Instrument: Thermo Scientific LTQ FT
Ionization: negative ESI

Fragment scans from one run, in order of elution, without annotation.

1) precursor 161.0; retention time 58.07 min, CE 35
70.8=0.022
90.9=0.026
101.1=0.026
113.1=0.032
116.9=0.022
125.0=0.409
130.9=0.020
132.1=0.036
132.8=0.020
134.1=0.026
160.9=1.000

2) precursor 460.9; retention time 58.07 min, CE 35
161.0=0.039
218.8=0.086
353.9=0.020
392.9=0.040
402.8=1.000
403.9=0.111
413.8=0.050
414.8=0.047
415.8=0.047
416.7=0.024

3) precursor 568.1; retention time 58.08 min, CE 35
206.9=0.163
304.0=0.171
324.9=0.023
347.9=1.000
348.9=0.025
363.8=0.021
432.8=0.044
484.7=0.024
500.9=0.075
506.3=0.067
508.5=0.064
520.6=0.045
521.6=0.096
522.3=0.043

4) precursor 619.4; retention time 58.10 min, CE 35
355.0=0.161
398.4=0.093
462.2=0.095
462.8=0.176
464.8=0.482
483.0=0.117
483.8=0.161
522.1=0.144
549.8=0.416
550.7=0.875
551.7=0.511
552.6=0.179
572.2=0.688
573.5=1.000

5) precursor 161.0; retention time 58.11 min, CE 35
91.0=0.031
101.1=0.025
114.2=0.051
125.1=0.381
126.9=0.034
131.3=0.032
141.9=0.030
161.0=1.000

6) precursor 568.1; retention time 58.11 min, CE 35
206.9=0.136
219.1=0.037
304.1=0.125
347.8=1.000
348.8=0.061
432.7=0.049
484.4=0.033
498.3=0.033
500.8=0.109
506.2=0.066
509.1=0.045
521.2=0.045
521.8=0.045
524.3=0.045

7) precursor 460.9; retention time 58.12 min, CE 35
160.9=0.035
219.0=0.092
392.9=0.040
402.8=1.000
403.8=0.148
414.0=0.044
414.8=0.029
415.9=0.038

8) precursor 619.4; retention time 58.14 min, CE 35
352.9=0.205
354.9=0.157
462.8=0.521
464.7=0.454
482.7=0.143
527.4=0.145
549.6=0.249
550.7=0.962
551.8=0.499
552.8=0.467
572.4=0.517
573.8=1.000
599.3=0.158
600.8=0.243

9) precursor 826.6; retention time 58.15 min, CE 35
688.6=0.024
764.3=0.100
765.7=0.238
766.4=1.000
767.3=0.334
778.9=0.048
779.7=0.046
782.6=0.022

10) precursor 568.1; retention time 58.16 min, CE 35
207.0=0.103
219.0=0.042
304.1=0.143
324.9=0.040
347.8=1.000
348.8=0.062
432.7=0.028
498.7=0.040
499.8=0.030
500.7=0.118
506.2=0.052
510.8=0.029
521.9=0.032
522.9=0.083

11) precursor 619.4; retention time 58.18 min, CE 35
352.9=0.196
354.9=0.385
465.0=0.567
483.5=0.239
535.4=0.199
549.7=0.323
550.6=0.706
551.8=0.624
552.7=0.286
571.7=0.340
572.8=0.277
573.7=1.000
574.7=0.261
601.5=0.180

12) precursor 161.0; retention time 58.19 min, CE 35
72.8=0.022
93.1=0.041
113.1=0.020
116.0=0.043
117.0=0.026
124.9=0.667
126.9=0.065
129.2=0.015
131.0=0.073
143.1=0.081
161.0=1.000

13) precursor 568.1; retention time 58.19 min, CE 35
207.0=0.172
218.8=0.036
304.1=0.179
323.0=0.034
347.8=1.000
349.0=0.034
484.7=0.033
498.5=0.047
500.8=0.151
506.2=0.089
509.0=0.050
521.7=0.035
522.5=0.066
523.6=0.038

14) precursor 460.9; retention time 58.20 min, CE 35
161.0=0.052
207.0=0.021
218.9=0.082
392.9=0.032
402.8=1.000
403.9=0.137
413.9=0.031
414.7=0.063
415.7=0.052

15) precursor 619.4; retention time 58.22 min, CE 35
395.6=0.151
462.8=0.162
464.9=0.336
474.3=0.151
482.9=0.188
483.9=0.232
549.9=0.475
550.8=1.000
551.5=0.720
552.7=0.309
571.7=0.283
572.7=0.427
573.7=0.523
574.6=0.314

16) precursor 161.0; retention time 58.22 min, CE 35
113.0=0.067
115.1=0.039
125.0=0.593
125.9=0.058
126.9=0.092
160.9=1.000

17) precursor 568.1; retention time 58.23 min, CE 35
207.1=0.256
218.9=0.055
304.1=0.159
323.9=0.022
347.8=1.000
348.8=0.022
416.1=0.026
432.7=0.023
498.7=0.040
500.6=0.130
506.2=0.094
508.4=0.025
520.9=0.023
521.7=0.039

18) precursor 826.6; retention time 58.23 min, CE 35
756.5=0.042
757.4=0.028
758.5=0.031
764.2=0.202
765.6=0.125
766.3=1.000
767.3=0.361
769.8=0.035
778.4=0.037
779.1=0.031
780.2=0.035

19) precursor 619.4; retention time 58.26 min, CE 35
350.3=0.186
464.9=0.425
482.7=0.251
483.9=0.282
549.8=0.372
550.9=1.000
552.0=0.491
552.8=0.250
572.9=0.734
573.9=0.621
574.5=0.228
575.1=0.233
600.8=0.202
602.3=0.197

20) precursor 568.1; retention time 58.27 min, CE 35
207.0=0.222
219.0=0.064
304.1=0.212
323.1=0.035
347.9=1.000
498.7=0.072
499.8=0.038
500.7=0.173
506.3=0.056
520.2=0.042
520.9=0.038
521.9=0.061
522.8=0.048
524.6=0.036

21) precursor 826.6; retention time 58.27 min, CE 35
758.8=0.024
764.3=0.149
765.6=0.149
766.3=1.000
767.3=0.269
778.4=0.022
779.5=0.041
780.3=0.034
781.1=0.021

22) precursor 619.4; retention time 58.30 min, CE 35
354.5=0.289
464.8=0.149
465.8=0.135
468.8=0.167
483.1=0.174
483.9=0.192
549.8=0.310
550.8=0.808
551.9=0.590
552.8=0.317
572.9=0.380
573.8=1.000
601.1=0.209
602.0=0.145

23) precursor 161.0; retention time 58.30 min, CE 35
114.1=0.041
116.0=0.070
124.9=0.484
131.2=0.026
160.9=1.000

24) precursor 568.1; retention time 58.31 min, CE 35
207.1=0.143
219.0=0.078
304.1=0.160
347.9=1.000
349.0=0.032
432.6=0.049
500.8=0.134
506.3=0.038
508.5=0.033
510.7=0.025
520.1=0.102
521.4=0.046
522.3=0.052
523.1=0.051

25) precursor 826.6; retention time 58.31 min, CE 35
756.4=0.021
757.5=0.029
758.3=0.034
764.2=0.107
765.6=0.108
766.3=1.000
767.3=0.381
768.8=0.025
779.5=0.038
781.2=0.055
808.0=0.021

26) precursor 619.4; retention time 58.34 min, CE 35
352.7=0.315
354.9=0.142
434.1=0.131
462.7=0.254
464.8=0.360
549.7=0.252
550.7=0.841
551.6=0.640
552.7=0.294
571.8=0.224
572.8=0.324
573.8=1.000
574.5=0.206
576.0=0.190

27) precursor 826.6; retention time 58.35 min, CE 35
756.5=0.025
758.4=0.022
764.2=0.141
766.2=1.000
767.3=0.377
768.0=0.029
768.7=0.027
778.1=0.027
779.1=0.043

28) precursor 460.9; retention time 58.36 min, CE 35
160.8=0.056
206.9=0.030
218.9=0.126
392.9=0.022
402.8=1.000
403.8=0.219
413.7=0.053
414.5=0.054
415.8=0.047
416.8=0.042

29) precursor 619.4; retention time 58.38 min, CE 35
353.0=0.359
462.9=0.219
464.7=0.429
465.8=0.198
482.8=0.135
549.7=0.282
550.8=0.675
551.8=0.375
552.6=0.260
571.5=0.288
572.6=0.641
573.7=1.000
574.8=0.201
576.9=0.223

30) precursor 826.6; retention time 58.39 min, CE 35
756.1=0.024
757.2=0.022
758.3=0.034
764.4=0.164
765.4=0.094
766.3=1.000
767.4=0.307
779.0=0.089
780.0=0.037

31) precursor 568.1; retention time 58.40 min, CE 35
207.0=0.157
219.0=0.047
304.1=0.122
324.9=0.032
347.8=1.000
348.7=0.031
432.7=0.033
500.8=0.153
506.2=0.030
508.7=0.041
511.0=0.024
522.0=0.042
523.0=0.043
524.7=0.030

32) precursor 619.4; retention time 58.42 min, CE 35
392.0=0.315
462.9=0.217
464.9=0.220
483.8=0.374
519.5=0.246
550.8=1.000
551.8=0.692
552.9=0.291
561.8=0.234
571.8=0.391
572.7=0.561
573.7=0.698
574.8=0.466
601.0=0.194

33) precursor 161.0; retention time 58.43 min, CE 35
84.7=0.024
86.8=0.045
96.9=0.029
113.1=0.029
117.2=0.038
124.9=0.418
129.7=0.038
131.4=0.034
141.6=0.025
161.0=1.000

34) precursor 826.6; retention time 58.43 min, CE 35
279.1=0.027
756.8=0.032
757.5=0.027
758.5=0.021
764.3=0.177
765.5=0.164
766.3=1.000
767.3=0.390
770.2=0.026
778.5=0.042
779.6=0.033
780.4=0.033

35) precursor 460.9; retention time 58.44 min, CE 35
160.9=0.042
218.9=0.125
392.9=0.050
402.7=1.000
403.8=0.153
414.2=0.086
415.1=0.048
415.8=0.050

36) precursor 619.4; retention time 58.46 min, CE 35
353.0=0.139
400.0=0.332
462.8=0.129
464.8=0.202
481.9=0.194
483.8=0.176
549.7=0.251
550.7=1.000
551.7=0.444
552.7=0.325
572.0=0.181
572.9=0.388
573.6=0.830
575.3=0.190

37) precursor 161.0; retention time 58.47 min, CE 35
87.1=0.043
91.1=0.028
100.9=0.055
113.0=0.032
124.9=1.000
125.8=0.116
143.0=0.044
160.9=0.856

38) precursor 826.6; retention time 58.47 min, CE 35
757.7=0.037
764.3=0.097
765.7=0.199
766.4=1.000
767.3=0.358
768.2=0.023
779.1=0.057
780.3=0.040

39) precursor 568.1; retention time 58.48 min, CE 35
207.1=0.157
219.0=0.061
304.1=0.249
322.8=0.040
347.8=1.000
348.8=0.045
499.8=0.075
500.8=0.103
506.4=0.052
509.0=0.039
521.2=0.090
522.1=0.067
523.0=0.037
524.5=0.066

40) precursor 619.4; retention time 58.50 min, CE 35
350.3=0.220
353.0=0.272
355.0=0.201
462.9=0.142
464.8=0.244
482.7=0.134
483.7=0.194
550.7=1.000
552.8=0.355
560.1=0.136
572.7=0.331
573.8=0.865
574.6=0.180
600.7=0.152

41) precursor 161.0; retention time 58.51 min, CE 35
59.0=0.039
113.2=0.047
115.8=0.044
124.9=0.721
130.9=0.078
160.9=1.000

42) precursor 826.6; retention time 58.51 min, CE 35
758.6=0.026
764.2=0.226
765.6=0.165
766.4=1.000
767.3=0.357
768.1=0.037
769.9=0.028
780.2=0.036
781.0=0.022
807.8=0.021

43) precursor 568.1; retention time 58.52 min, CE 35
207.0=0.188
218.9=0.035
304.0=0.123
322.8=0.041
324.9=0.035
347.8=1.000
498.6=0.022
500.2=0.032
500.9=0.144
506.3=0.051
508.5=0.034
520.4=0.022
521.5=0.037
522.1=0.028

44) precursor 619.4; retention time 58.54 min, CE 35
354.8=0.236
464.8=0.304
481.9=0.155
482.8=0.556
530.0=0.242
549.9=0.254
550.6=1.000
551.7=0.936
552.7=0.285
572.3=0.630
573.5=0.970
574.5=0.575
583.7=0.180
598.3=0.145

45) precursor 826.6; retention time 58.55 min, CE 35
756.5=0.021
757.6=0.027
758.3=0.022
764.2=0.133
765.2=0.078
766.3=1.000
767.4=0.278
769.8=0.023
779.9=0.061
780.8=0.032

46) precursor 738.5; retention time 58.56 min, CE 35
279.2=1.000
280.3=0.139
476.3=0.146
627.1=0.091
668.4=0.067
669.1=0.032
670.2=0.059
690.9=0.055
692.4=0.099
693.3=0.064

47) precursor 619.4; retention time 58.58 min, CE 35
350.3=0.200
355.0=0.181
392.1=0.194
462.8=0.226
464.9=0.232
466.7=0.216
482.5=0.352
549.7=0.433
550.8=1.000
551.8=0.390
572.7=0.289
573.6=0.688
575.9=0.228
576.6=0.180

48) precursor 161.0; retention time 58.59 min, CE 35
70.9=0.024
73.1=0.030
93.1=0.042
115.3=0.032
117.9=0.020
125.0=0.467
126.0=0.020
130.2=0.018
131.0=0.020
142.6=0.035
160.9=1.000

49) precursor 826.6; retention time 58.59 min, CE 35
756.0=0.021
764.4=0.111
765.7=0.144
766.3=1.000
767.3=0.434
768.0=0.026
780.1=0.027

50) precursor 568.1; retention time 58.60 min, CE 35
207.1=0.164
304.0=0.198
322.9=0.046
347.9=1.000
349.0=0.051
432.5=0.030
498.8=0.043
499.8=0.029
500.8=0.181
506.3=0.032
508.4=0.046
521.5=0.035
522.8=0.047
524.6=0.049

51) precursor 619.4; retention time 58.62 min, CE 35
349.9=0.164
353.2=0.212
462.8=0.207
464.7=0.246
483.6=0.185
540.7=0.165
549.7=0.271
550.6=0.964
551.7=0.645
552.7=0.272
572.5=0.280
573.8=1.000
574.6=0.256
601.2=0.144

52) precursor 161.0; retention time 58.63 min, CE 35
88.9=0.012
113.0=0.027
116.0=0.040
124.9=0.377
126.1=0.012
126.8=0.014
131.1=0.067
141.1=0.027
143.1=0.015
160.9=1.000

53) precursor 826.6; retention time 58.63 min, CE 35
279.3=0.033
734.7=0.021
758.2=0.026
764.3=0.167
765.4=0.094
766.3=1.000
767.4=0.335
770.1=0.022
780.5=0.034

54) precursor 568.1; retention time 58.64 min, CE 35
207.0=0.153
218.9=0.050
304.1=0.162
322.8=0.020
347.8=1.000
498.7=0.042
500.6=0.136
506.3=0.033
520.5=0.047
522.0=0.094
523.0=0.036

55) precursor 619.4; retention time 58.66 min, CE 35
352.9=0.163
354.0=0.131
462.9=0.138
464.8=0.394
482.8=0.369
483.9=0.255
550.8=1.000
551.7=0.270
552.8=0.226
572.0=0.489
573.6=0.678
575.9=0.167
598.4=0.175
600.4=0.125

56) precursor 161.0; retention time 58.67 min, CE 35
70.8=0.054
80.7=0.082
112.7=0.065
115.8=0.024
124.9=0.316
126.3=0.063
126.9=0.103
131.1=0.107
160.9=1.000

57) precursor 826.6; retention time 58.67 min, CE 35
757.6=0.024
758.9=0.022
764.3=0.201
765.6=0.112
766.4=1.000
767.3=0.351
769.9=0.023

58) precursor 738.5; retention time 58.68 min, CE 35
279.2=1.000
280.1=0.191
476.1=0.182
500.3=0.037
609.2=0.032
627.1=0.088
650.3=0.203
669.9=0.039
670.7=0.057
690.8=0.034
691.8=0.064
693.0=0.084
718.5=0.036
719.4=0.035

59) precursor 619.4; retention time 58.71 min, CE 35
350.3=0.236
353.1=0.278
377.0=0.232
458.3=0.256
464.8=0.602
549.8=1.000
550.6=0.872
551.7=0.779
552.7=0.536
571.7=0.235
572.5=0.282
573.4=0.484
574.0=0.344
575.1=0.447

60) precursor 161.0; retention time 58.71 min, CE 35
84.8=0.023
97.3=0.064
101.0=0.034
113.0=0.029
117.0=0.094
125.0=0.750
125.9=0.056
127.1=0.028
129.8=0.021
131.0=0.053
143.0=0.033
160.9=1.000
